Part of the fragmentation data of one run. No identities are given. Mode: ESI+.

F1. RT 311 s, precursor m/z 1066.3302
mz: 169.134, 183.149, 197.129, 211.142, 226.119, 226.153, 323.173, 327.167, 354.178, 436.258, 440.249, 453.245, 470.243, 507.222, 511.288, 598.305, 624.372, 640.368, 697.367, 753.442, 862.476, 947.534
height: 15, 40, 17, 38, 100, 19, 25, 15, 25, 36, 17, 18, 28, 16, 25, 23, 29, 15, 19, 24, 17, 15

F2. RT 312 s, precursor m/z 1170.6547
mz: 183.150, 211.142, 226.118, 227.120, 309.157, 323.174, 327.166, 339.198, 354.180, 436.254, 452.282, 470.247, 511.288, 598.293, 624.372, 640.367, 697.366, 753.448, 862.477, 946.539, 1059.614, 1143.653
height: 55, 50, 100, 26, 21, 37, 30, 29, 31, 52, 34, 33, 34, 34, 26, 30, 22, 32, 26, 29, 31, 37

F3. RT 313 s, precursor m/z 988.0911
mz: 183.149, 198.124, 211.144, 226.118, 226.156, 280.163, 323.172, 325.185, 339.200, 354.179, 436.256, 444.236, 470.246, 507.226, 511.287, 533.309, 624.370, 640.367, 663.419, 697.372, 753.444, 946.530
height: 44, 21, 33, 100, 13, 14, 22, 14, 16, 27, 30, 17, 14, 21, 13, 14, 22, 14, 16, 15, 22, 18

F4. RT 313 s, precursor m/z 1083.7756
mz: 169.132, 183.150, 198.126, 211.143, 226.118, 227.123, 268.127, 280.164, 286.139, 309.158, 323.172, 327.165, 354.174, 381.212, 399.223, 436.254, 453.246, 470.246, 511.295, 598.303, 624.373, 862.478
height: 20, 51, 22, 66, 100, 25, 60, 21, 48, 21, 52, 30, 33, 34, 35, 55, 26, 23, 21, 33, 31, 20

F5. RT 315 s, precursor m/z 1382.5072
mz: 183.152, 211.143, 226.117, 244.164, 268.168, 340.170, 367.236, 410.238, 453.251, 465.214, 473.240, 480.321, 578.306, 584.306, 636.304, 738.909, 776.464, 961.475, 1167.618, 1284.690, 1363.727, 1364.740
height: 40, 42, 64, 56, 38, 48, 58, 71, 52, 37, 31, 42, 39, 39, 31, 32, 45, 35, 45, 44, 100, 80

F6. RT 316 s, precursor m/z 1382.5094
mz: 183.148, 211.145, 226.120, 268.166, 282.180, 367.235, 410.241, 453.243, 460.221, 465.216, 473.233, 566.329, 567.331, 578.300, 584.309, 682.367, 736.361, 1167.610, 1285.697, 1363.732, 1364.722, 1365.730
height: 34, 43, 50, 60, 35, 34, 72, 47, 41, 31, 32, 56, 34, 58, 44, 35, 39, 36, 42, 97, 100, 33

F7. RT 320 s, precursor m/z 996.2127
mz: 110.071, 115.085, 183.150, 198.124, 211.142, 226.118, 242.152, 243.145, 268.129, 308.160, 323.171, 325.186, 354.182, 399.224, 436.254, 453.246, 511.292, 615.367, 624.375, 640.372, 697.374, 862.476
height: 18, 21, 48, 18, 37, 100, 17, 24, 38, 20, 51, 18, 24, 17, 31, 26, 21, 16, 23, 18, 27, 18

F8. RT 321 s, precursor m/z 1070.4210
mz: 129.103, 169.135, 183.148, 197.127, 198.127, 211.146, 212.143, 226.119, 226.154, 260.106, 323.169, 324.176, 324.228, 327.167, 354.176, 436.251, 507.222, 511.283, 598.303, 624.380, 697.370, 753.445
height: 18, 16, 53, 15, 15, 30, 15, 100, 22, 17, 31, 14, 14, 18, 21, 33, 16, 15, 19, 19, 16, 15

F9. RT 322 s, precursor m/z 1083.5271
mz: 183.148, 211.144, 226.118, 228.127, 230.111, 252.104, 257.126, 268.130, 286.144, 294.189, 323.172, 325.185, 327.164, 355.180, 397.228, 436.247, 453.243, 470.237, 552.312, 624.362, 697.368, 719.375
height: 34, 35, 100, 15, 14, 22, 22, 15, 15, 15, 39, 15, 23, 14, 14, 17, 16, 17, 20, 31, 23, 16

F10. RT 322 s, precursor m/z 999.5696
mz: 183.147, 197.124, 198.121, 211.146, 226.119, 240.101, 268.128, 268.164, 286.140, 323.169, 339.203, 354.179, 426.230, 436.250, 452.281, 453.241, 508.229, 511.285, 566.347, 572.835, 606.367, 624.376
height: 44, 24, 21, 39, 100, 18, 19, 18, 30, 16, 16, 26, 17, 18, 16, 21, 15, 19, 15, 15, 20, 26

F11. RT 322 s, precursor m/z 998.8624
mz: 110.072, 129.102, 159.091, 183.146, 185.093, 198.122, 205.118, 211.143, 217.135, 226.116, 227.126, 309.156, 323.170, 324.230, 354.178, 381.215, 436.250, 437.260, 453.251, 466.254, 729.404, 873.576
height: 17, 16, 17, 53, 37, 39, 18, 26, 16, 100, 21, 18, 23, 17, 18, 25, 21, 19, 24, 16, 16, 16

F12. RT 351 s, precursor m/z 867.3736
mz: 110.070, 120.079, 226.115, 410.237, 453.166, 454.174, 455.181, 689.403
height: 2, 4, 4, 2, 100, 19, 12, 2

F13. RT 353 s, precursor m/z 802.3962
mz: 130.105, 183.147, 184.073, 220.037, 250.048, 269.069, 277.073, 301.116, 337.273, 338.278, 367.073, 418.496, 453.165, 507.222, 551.090, 553.215, 555.998, 556.303, 557.308, 670.949, 679.577, 802.402
height: 6, 10, 6, 46, 7, 6, 9, 7, 100, 31, 6, 7, 7, 5, 5, 7, 6, 16, 10, 7, 6, 5

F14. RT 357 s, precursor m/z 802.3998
mz: 139.089, 140.070, 184.072, 188.089, 220.035, 226.111, 294.069, 337.273, 338.276, 384.924, 436.255, 478.299, 538.286, 539.298, 556.305, 557.305, 586.314, 587.554, 604.328, 606.326, 766.380, 802.390
height: 9, 13, 10, 10, 23, 10, 10, 100, 20, 9, 11, 10, 15, 10, 69, 26, 15, 9, 16, 10, 12, 15

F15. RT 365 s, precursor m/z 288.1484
mz: 104.999, 114.971, 118.945, 133.043, 179.049, 206.152, 211.100, 212.914, 213.142, 229.111, 230.112, 245.105, 247.089, 247.122, 247.261, 248.123, 265.132, 265.192, 266.136, 267.137, 273.091, 283.148
height: 4, 4, 6, 4, 5, 4, 9, 4, 4, 26, 4, 4, 5, 86, 8, 21, 100, 4, 32, 6, 4, 4

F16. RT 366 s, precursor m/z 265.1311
mz: 84.960, 136.973, 145.031, 146.107, 146.996, 161.982, 166.101, 179.063, 179.971, 187.994, 209.264, 211.101, 212.103, 213.160, 229.110, 230.112, 247.122, 247.277, 248.128, 248.302, 256.997, 265.132
height: 2, 2, 1, 2, 1, 1, 1, 2, 1, 1, 1, 16, 5, 2, 26, 3, 49, 1, 9, 2, 1, 100

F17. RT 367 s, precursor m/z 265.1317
mz: 84.960, 128.986, 152.026, 153.001, 161.958, 187.029, 191.060, 211.101, 213.097, 229.113, 230.116, 236.083, 247.122, 248.128, 265.133
height: 2, 3, 2, 1, 1, 3, 2, 19, 2, 25, 2, 2, 66, 4, 100

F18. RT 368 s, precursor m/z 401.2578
mz: 205.040, 211.100, 229.110, 247.122, 248.127, 249.157, 265.132, 266.138, 283.140, 309.178
height: 2, 14, 12, 58, 6, 6, 100, 11, 8, 2

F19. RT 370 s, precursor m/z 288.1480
mz: 123.107, 128.987, 129.050, 132.004, 135.007, 151.022, 174.907, 175.936, 193.011, 211.098, 212.103, 221.063, 229.109, 237.092, 245.139, 247.122, 248.124, 265.131, 266.105, 267.131, 282.111, 283.150
height: 4, 9, 5, 4, 5, 9, 5, 5, 5, 15, 6, 5, 17, 5, 5, 45, 6, 100, 5, 8, 4, 7

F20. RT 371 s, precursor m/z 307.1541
mz: 88.972, 111.982, 144.995, 154.943, 170.992, 172.954, 180.054, 190.971, 211.101, 229.108, 247.123, 263.160, 265.134, 265.176, 266.136, 272.877, 279.910, 286.114, 305.167, 307.150
height: 8, 7, 7, 8, 6, 7, 6, 6, 29, 19, 62, 7, 100, 7, 17, 6, 6, 7, 10, 9

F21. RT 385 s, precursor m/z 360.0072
mz: 130.997, 149.009, 239.127, 248.132, 257.142, 275.151, 276.160, 285.948, 290.950, 293.162, 294.162, 295.179, 311.174, 312.186, 340.857
height: 7, 5, 15, 5, 22, 100, 15, 5, 7, 45, 7, 5, 8, 5, 6

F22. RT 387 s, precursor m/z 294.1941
mz: 95.085, 96.087, 98.974, 112.990, 131.001, 142.992, 149.011, 153.006, 163.019, 167.022, 171.019, 173.135, 181.057, 219.195, 223.048, 239.129, 257.142, 258.212, 259.157, 269.165, 275.151, 276.159
height: 11, 7, 6, 7, 40, 5, 36, 7, 6, 44, 5, 7, 7, 6, 31, 29, 46, 9, 6, 8, 100, 22

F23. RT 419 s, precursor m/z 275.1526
mz: 102.970, 105.049, 110.994, 115.007, 120.983, 127.005, 128.067, 146.998, 151.028, 161.044, 163.100, 187.076, 193.076, 223.149, 231.099, 239.129, 240.131, 244.118, 257.143, 258.146, 266.145, 275.152
height: 1, 2, 1, 1, 1, 1, 1, 2, 2, 1, 1, 1, 1, 2, 1, 22, 1, 1, 23, 4, 1, 100

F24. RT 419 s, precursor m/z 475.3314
mz: 239.132, 257.142, 258.147, 275.153, 276.154, 293.164, 294.168, 295.167, 311.172, 312.175
height: 16, 27, 3, 100, 17, 44, 9, 2, 4, 3

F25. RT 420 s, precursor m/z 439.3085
mz: 89.059, 165.162, 201.182, 239.130, 257.142, 258.143, 271.095, 272.867, 275.153, 276.155, 277.151, 293.162, 294.164, 311.174
height: 2, 2, 3, 7, 19, 5, 2, 2, 100, 22, 3, 45, 2, 5

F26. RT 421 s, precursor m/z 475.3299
mz: 239.133, 240.133, 257.140, 258.145, 275.153, 276.157, 277.151, 293.165, 294.168, 295.178, 298.164, 311.180, 316.179, 331.204, 457.316
height: 20, 5, 36, 3, 100, 8, 3, 38, 5, 3, 2, 3, 3, 2, 3

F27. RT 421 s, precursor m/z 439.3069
mz: 140.063, 144.934, 155.034, 166.163, 215.123, 219.192, 239.132, 240.137, 257.145, 268.043, 275.154, 276.155, 293.163, 294.167, 295.122, 295.165, 297.156, 311.177, 312.170, 437.191
height: 2, 3, 2, 2, 2, 2, 14, 3, 17, 2, 100, 7, 55, 6, 2, 2, 2, 11, 3, 6

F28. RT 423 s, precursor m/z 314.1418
mz: 86.101, 105.042, 149.059, 162.969, 163.143, 173.004, 193.157, 196.000, 199.034, 239.135, 257.143, 269.085, 270.098, 271.089, 273.111, 275.152, 276.156, 291.123, 293.165, 294.167, 309.137, 311.170
height: 7, 9, 48, 11, 6, 8, 6, 6, 6, 6, 45, 6, 10, 6, 10, 100, 21, 15, 39, 9, 11, 6

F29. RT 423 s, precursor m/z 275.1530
mz: 84.962, 112.990, 128.983, 139.078, 141.022, 146.991, 151.052, 158.073, 160.073, 163.028, 165.012, 165.041, 169.142, 173.130, 220.820, 221.886, 233.108, 239.132, 240.136, 257.144, 258.143, 275.152
height: 5, 1, 2, 2, 2, 2, 1, 2, 2, 1, 3, 2, 2, 2, 2, 1, 1, 26, 4, 19, 4, 100

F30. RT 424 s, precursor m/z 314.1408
mz: 105.033, 116.983, 119.085, 139.113, 140.983, 148.960, 149.059, 159.032, 185.023, 199.003, 230.083, 233.108, 239.134, 248.973, 257.142, 257.234, 271.097, 275.154, 276.159, 279.225, 293.162, 311.171
height: 18, 7, 7, 5, 6, 8, 17, 5, 6, 5, 6, 5, 41, 5, 26, 9, 9, 100, 13, 8, 51, 5

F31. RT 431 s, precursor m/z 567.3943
mz: 116.984, 228.083, 265.147, 267.163, 283.159, 285.176, 286.178, 301.167, 302.173, 303.184, 303.242, 304.187, 321.194, 322.193, 322.221, 339.215, 357.241, 358.305, 359.217, 375.234, 565.261, 567.395
height: 3, 4, 5, 14, 19, 22, 12, 51, 7, 100, 4, 24, 17, 8, 5, 13, 4, 5, 6, 3, 3, 27

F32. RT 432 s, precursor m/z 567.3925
mz: 98.975, 246.093, 265.149, 267.168, 283.157, 283.224, 284.161, 285.173, 286.178, 301.171, 302.174, 303.185, 304.186, 307.045, 321.194, 322.200, 325.238, 339.209, 377.221, 479.142, 554.942, 567.389
height: 3, 3, 13, 6, 19, 3, 5, 22, 3, 20, 3, 100, 11, 3, 18, 7, 3, 4, 3, 3, 3, 25

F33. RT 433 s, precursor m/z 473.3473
mz: 95.083, 112.029, 131.000, 149.012, 167.022, 211.207, 217.126, 223.048, 267.167, 285.173, 285.243, 286.174, 303.184, 304.189, 321.196, 322.227, 322.730, 331.229, 359.209, 360.211, 377.220, 378.217
height: 5, 22, 30, 21, 23, 9, 61, 72, 19, 14, 15, 5, 100, 19, 15, 36, 15, 6, 43, 9, 56, 8

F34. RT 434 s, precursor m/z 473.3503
mz: 112.027, 149.012, 167.019, 185.028, 211.205, 217.127, 223.049, 225.055, 226.126, 268.175, 285.178, 285.244, 303.185, 304.188, 321.197, 322.226, 323.232, 341.200, 359.212, 360.215, 377.221, 378.238
height: 30, 10, 17, 7, 8, 38, 79, 6, 5, 5, 24, 8, 100, 12, 16, 31, 5, 10, 33, 8, 39, 9

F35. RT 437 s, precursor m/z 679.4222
mz: 184.074, 267.157, 285.176, 286.185, 303.186, 304.185, 318.069, 321.194, 329.200, 341.195, 343.216, 359.216, 360.211, 375.253, 376.247, 377.226, 377.254, 378.166, 395.192, 569.408, 643.450, 677.397
height: 37, 9, 19, 7, 100, 7, 6, 24, 6, 23, 6, 47, 6, 33, 6, 11, 7, 6, 7, 16, 6, 7

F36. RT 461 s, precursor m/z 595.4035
mz: 301.202, 317.180, 318.184, 319.162, 335.190, 336.193, 337.194
height: 3, 83, 14, 2, 100, 16, 7

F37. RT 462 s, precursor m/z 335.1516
mz: 140.983, 142.981, 142.997, 157.016, 161.008, 165.006, 168.995, 170.995, 174.991, 178.979, 183.030, 184.989, 185.011, 187.001, 189.005, 191.001, 199.024, 227.053, 281.101, 317.179, 318.182, 333.148
height: 38, 20, 15, 15, 22, 19, 24, 19, 28, 14, 21, 19, 19, 16, 38, 16, 16, 19, 15, 100, 20, 26

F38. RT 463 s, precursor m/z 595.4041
mz: 299.129, 301.202, 317.179, 318.187, 319.154, 319.206, 321.157, 335.191, 336.191, 337.165
height: 2, 3, 71, 13, 6, 3, 3, 100, 14, 4

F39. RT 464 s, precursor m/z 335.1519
mz: 112.990, 140.985, 149.059, 151.005, 153.004, 155.985, 161.008, 167.003, 170.993, 183.030, 185.012, 189.003, 191.002, 198.015, 211.959, 215.025, 223.024, 228.032, 237.044, 317.182, 318.183, 331.131
height: 15, 37, 24, 21, 17, 21, 19, 24, 17, 14, 23, 32, 14, 14, 14, 20, 15, 15, 20, 100, 37, 14

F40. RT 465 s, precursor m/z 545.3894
mz: 301.204, 317.179, 318.183, 319.185, 335.190, 335.253, 336.194, 337.219, 353.196
height: 2, 71, 21, 4, 100, 4, 29, 3, 4

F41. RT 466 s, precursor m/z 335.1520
mz: 130.999, 136.987, 150.062, 153.995, 155.003, 156.978, 157.015, 159.000, 161.011, 166.995, 170.996, 174.989, 185.009, 189.005, 191.003, 201.003, 203.018, 212.023, 283.122, 317.178, 318.184, 331.137
height: 16, 15, 13, 23, 15, 24, 13, 15, 15, 15, 39, 42, 13, 17, 21, 13, 13, 15, 14, 100, 19, 17

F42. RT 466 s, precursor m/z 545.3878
mz: 189.012, 283.032, 301.196, 317.179, 318.185, 335.190, 336.194, 337.190, 353.203
height: 2, 2, 4, 76, 13, 100, 18, 4, 6

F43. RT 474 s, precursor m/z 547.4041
mz: 184.069, 293.179, 294.182, 311.190, 312.193, 313.225, 329.201, 330.203, 331.213, 528.487
height: 3, 18, 6, 100, 14, 5, 90, 16, 3, 2

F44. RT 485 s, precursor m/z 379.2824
mz: 142.997, 150.951, 151.003, 156.976, 176.984, 183.031, 189.003, 191.001, 201.005, 203.025, 225.038, 229.032, 239.056, 240.053, 256.073, 287.032, 334.157, 336.169, 337.169, 337.211, 377.177, 379.281
height: 11, 8, 16, 9, 14, 15, 14, 15, 10, 10, 10, 8, 9, 8, 10, 8, 11, 23, 16, 11, 10, 100

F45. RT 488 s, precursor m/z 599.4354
mz: 319.196, 320.198, 321.223, 322.222, 337.205, 338.208, 355.214, 356.218
height: 28, 5, 5, 2, 100, 20, 17, 5

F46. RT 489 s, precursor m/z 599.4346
mz: 319.196, 320.196, 321.227, 337.205, 338.206, 355.219, 356.219
height: 25, 7, 4, 100, 12, 15, 5

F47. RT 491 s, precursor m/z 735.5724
mz: 184.074, 185.076, 186.075, 337.203, 379.283, 380.286
height: 100, 7, 3, 2, 66, 10

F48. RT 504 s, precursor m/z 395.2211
mz: 116.971, 143.000, 145.015, 148.961, 156.976, 158.994, 170.996, 173.010, 174.992, 176.988, 177.009, 183.047, 185.010, 187.025, 189.007, 190.999, 195.070, 203.022, 213.043, 313.169, 331.174, 367.201
height: 29, 25, 27, 41, 34, 30, 31, 53, 100, 43, 35, 23, 29, 22, 69, 43, 22, 37, 31, 26, 23, 33

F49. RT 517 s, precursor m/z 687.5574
mz: 107.094, 111.118, 184.072, 211.214, 258.011, 265.252, 327.218, 337.266, 338.279, 361.298, 383.318, 405.297, 411.346, 439.387, 465.392, 467.407, 487.373, 515.415, 521.454, 549.491, 550.488, 687.553
height: 7, 6, 20, 7, 6, 6, 7, 6, 8, 6, 9, 7, 6, 6, 7, 10, 16, 6, 12, 14, 5, 100

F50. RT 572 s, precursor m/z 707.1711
mz: 125.001, 184.073, 185.078, 224.066, 225.044, 226.055, 227.056, 285.007, 287.012, 299.063, 300.061, 301.061, 339.284, 340.289, 341.016, 355.071, 356.071, 357.069, 360.031, 361.028, 447.131, 707.166
height: 5, 100, 10, 3, 8, 4, 5, 4, 5, 9, 6, 5, 4, 4, 3, 9, 11, 13, 6, 14, 4, 25

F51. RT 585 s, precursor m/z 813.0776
mz: 117.088, 157.124, 184.073, 185.077, 186.124, 233.174, 234.180, 349.255, 371.235, 389.254, 447.295, 503.331, 505.336, 563.377, 564.387, 621.426, 629.571, 679.468, 680.465, 737.495, 738.505, 795.550
height: 16, 6, 100, 6, 5, 7, 8, 5, 4, 7, 6, 5, 9, 13, 6, 14, 6, 8, 7, 9, 4, 8

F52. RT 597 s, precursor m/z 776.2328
mz: 167.058, 223.065, 225.043, 239.097, 267.003, 281.052, 285.010, 286.013, 299.060, 300.061, 341.014, 355.070, 356.071, 357.071, 359.031, 360.029, 361.025, 371.101, 372.103, 429.085, 430.089, 445.122
height: 12, 29, 18, 8, 9, 16, 18, 12, 36, 10, 13, 100, 36, 13, 37, 15, 16, 21, 9, 18, 13, 14

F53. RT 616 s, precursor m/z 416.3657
mz: 121.100, 122.076, 137.132, 138.070, 143.123, 150.067, 151.074, 152.081, 163.073, 164.079, 165.081, 177.091, 184.069, 185.007, 189.015, 191.019, 191.102, 191.125, 192.132, 205.123, 231.100, 416.364
height: 4, 4, 4, 5, 4, 31, 100, 35, 7, 5, 5, 15, 8, 4, 5, 4, 9, 6, 4, 8, 5, 24

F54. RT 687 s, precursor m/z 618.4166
mz: 117.055, 122.968, 149.091, 173.008, 207.980, 245.195, 291.229, 292.922, 335.258, 414.956, 457.980, 478.004, 539.996, 540.026, 618.417
height: 48, 34, 34, 40, 42, 42, 48, 37, 40, 34, 69, 100, 90, 67, 61

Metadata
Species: Homo sapiens
Instrument: maXis
Extract: methanol-water (4:1)
Clinical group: healthy
Method: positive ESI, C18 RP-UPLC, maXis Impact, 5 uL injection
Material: breast milk
